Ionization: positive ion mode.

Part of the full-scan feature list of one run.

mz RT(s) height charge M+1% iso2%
100.026 43 6.3e1 - - -
412.929 44 5.1e1 - - -
320.870 46 6.1e2 - - -
526.762 47 3.4e2 - - -
442.801 47 2.7e2 - - -
694.685 47 1.3e2 - - -
1048.510 47 1.2e2 - - -
444.802 47 1.0e2 - - -
276.876 47 8.1e1 - - -
542.733 47 1.2e3 1 8 52
458.772 47 9.0e2 1 7 52
274.880 47 2.9e2 - - -
626.699 47 2.1e2 - - -
794.621 47 1.8e2 - - -
546.735 47 1.6e2 - - -
712.661 47 1.4e2 - - -
610.724 47 1.2e2 - - -
190.918 47 1.2e2 - - -
778.652 47 1.1e2 - - -
1116.491 47 8.5e1 - - -
207.897 47 7.3e1 - - -
290.848 48 3.0e3 - - -
206.884 48 1.7e3 - - -
292.851 48 1.0e3 - - -
122.925 48 9.9e2 - - -
208.889 48 5.6e2 - - -
124.927 48 2.2e2 - - -
374.815 48 1.7e2 - - -
634.660 48 1.3e2 - - -
291.856 48 1.3e2 - - -
294.851 48 1.2e2 - - -
884.550 48 8.1e1 - - -
702.641 48 5.6e1 - - -
208.977 49 5.6e2 - - -
212.855 49 3.8e2 - - -
112.898 49 3.1e2 - - -
175.123 49 4.1e2 - - -
446.768 50 1.3e2 - - -
296.072 50 6.3e1 - - -
348.784 50 5.8e1 - - -
484.721 50 5.6e1 - - -
174.899 50 1.9e2 - - -
310.832 50 1.4e2 - - -
105.114 50 8.1e1 - - -
305.141 50 7.5e1 - - -
134.050 50 6.8e1 - - -
147.079 51 3.3e2 - - -
258.114 51 1.3e2 - - -
148.062 51 4.8e2 - - -
130.049 51 4.5e2 - - -
102.057 51 1.2e2 - - -
104.073 52 1.6e2 - - -
215.024 52 1.0e2 - - -
219.030 52 2.2e2 1 8 -
455.119 53 7.0e2 - - -
457.123 53 8.2e1 - - -
138.055 54 4.1e2 - - -
489.199 55 1.0e2 - - -
458.191 55 8.8e1 - - -
1066.330 55 7.9e1 - - -
543.135 56 7.6e2 - - -
325.116 56 6.4e2 - - -
343.128 56 3.4e2 1 15 -
490.184 56 2.5e2 1 22 -
145.052 56 2.3e2 - - -
116.073 56 1.9e2 - - -
685.248 56 1.3e2 - - -
163.063 56 1.2e2 - - -
361.139 56 1.2e2 - - -
279.054 56 1.1e2 - - -
441.108 56 8.3e1 - - -
432.178 56 7.8e1 - - -
109.030 56 6.4e1 - - -
666.179 56 6.4e1 - - -
885.261 56 5.8e1 - - -
348.073 56 7.6e2 1 15 -
335.069 56 3.0e2 - - -
127.041 56 2.9e2 1 7 -
276.122 56 2.4e2 - - -
261.042 56 1.1e2 - - -
123.057 56 1.0e2 - - -
545.145 56 9.8e1 - - -
1749.569 56 7.3e1 - - -
381.069 57 3.3e3 - - -
382.086 57 7.8e2 - - -
365.109 57 3.6e2 1 17 -
1065.326 57 1.8e2 - - -
738.160 57 1.5e2 1 67 -
1407.443 57 1.2e2 - - -
476.169 57 1.1e2 - - -
707.221 57 8.7e1 - - -
712.197 57 8.7e1 - - -
484.123 57 7.8e1 - - -
576.108 57 6.8e1 1 26 -
541.141 57 6.5e1 - - -
1579.008 57 6.2e1 - - -
383.084 57 5.7e2 1 17 -
723.201 57 4.1e2 1 31 -
503.212 57 9.3e1 1 22 -
396.042 57 6.6e1 1 41 -
460.207 58 2.4e2 1 20 16
837.144 58 5.4e1 - - -
134.051 58 5.1e1 - - -
118.088 58 1.7e2 - - -
797.140 58 6.5e1 1 29 66
517.014 59 1.1e2 - - -
242.995 68 7.1e1 - - -
277.971 69 5.5e1 - - -
118.088 78 1.4e2 - - -
484.124 78 8.8e1 - - -
348.071 79 7.8e2 1 17 -
133.035 85 8.5e1 - - -
150.061 86 1.3e2 - - -
169.017 91 8.8e1 - - -
242.995 91 7.2e1 - - -
393.990 92 8.5e1 - - -
129.021 92 7.9e1 - - -
437.984 92 7.7e1 - - -
139.007 93 6.8e1 - - -
141.963 104 5.2e1 - - -
166.065 106 5.4e1 - - -
165.056 107 4.1e2 - - -
123.045 107 3.8e2 1 11 -
322.087 108 2.9e2 1 18 1
643.175 108 1.7e2 1 27 -
322.593 108 9.9e1 2 54 -
330.065 108 9.0e1 - - -
130.053 108 7.2e1 - - -
332.140 110 1.2e2 - - -
229.158 110 5.4e1 - - -
113.037 110 7.4e1 - - -
182.083 113 4.9e2 1 14 -
165.056 113 3.4e2 - - -
307.082 113 3.4e2 2 25 -
613.166 113 2.4e2 1 28 8
136.078 113 1.9e2 - - -
484.121 113 9.8e1 - - -
308.085 113 7.8e1 - - -
147.050 113 7.0e1 - - -
355.078 113 5.3e1 - - -
101.024 113 1.5e2 - - -
408.006 113 1.0e2 - - -
289.978 114 8.1e1 - - -
346.066 114 7.1e1 - - -
269.165 114 5.7e1 - - -
170.048 116 5.2e1 - - -
348.074 117 2.8e2 1 14 -
132.102 118 3.9e2 - - -
136.065 118 2.9e2 - - -
158.968 121 5.2e1 - - -
132.100 123 5.1e2 - - -
133.109 123 5.2e1 - - -
284.099 123 5.1e1 - - -
152.060 123 8.8e1 1 10 -
334.166 127 9.4e1 - - -
229.159 130 9.2e1 - - -
158.965 141 8.8e1 - - -
217.157 144 5.1e1 - - -
349.999 151 1.6e2 - - -
121.086 153 1.0e2 - - -
131.053 153 5.9e1 - - -
120.078 153 6.3e2 - - -
167.096 153 1.5e2 - - -
137.063 155 6.3e1 - - -
384.121 158 1.1e2 - - -
203.144 159 6.3e1 - - -
281.157 160 8.0e1 1 16 -
404.155 162 5.6e1 - - -
308.096 163 5.0e1 - - -
219.138 164 1.5e2 - - -
404.151 166 6.9e1 - - -
203.143 171 9.2e1 - - -
474.178 175 4.1e2 - - -
298.100 182 1.9e2 - - -
501.129 183 9.2e1 - - -
235.148 186 6.7e1 - - -
448.199 188 4.6e2 1 24 -
188.071 191 5.6e2 - - -
189.078 191 1.1e2 - - -
205.101 192 2.4e2 1 17 -
406.140 193 6.0e1 - - -
307.177 194 6.6e1 - - -
561.244 195 1.9e2 1 30 -
359.235 198 6.7e1 - - -
231.174 200 1.5e2 - - -
438.192 214 7.0e1 - - -
581.152 216 2.4e3 1 30 8
693.088 217 5.1e1 - - -
177.061 219 6.2e1 - - -
130.971 224 5.8e1 - - -
408.187 226 7.1e1 - - -
595.172 227 1.5e2 1 37 -
265.159 227 5.9e1 - - -
406.171 230 6.1e1 1 23 -
581.152 231 2.6e3 1 29 9
245.192 232 1.2e2 - - -
613.151 232 5.6e1 - - -
565.156 233 3.0e3 1 31 8
547.152 233 7.4e1 - - -
233.092 233 1.0e2 - - -
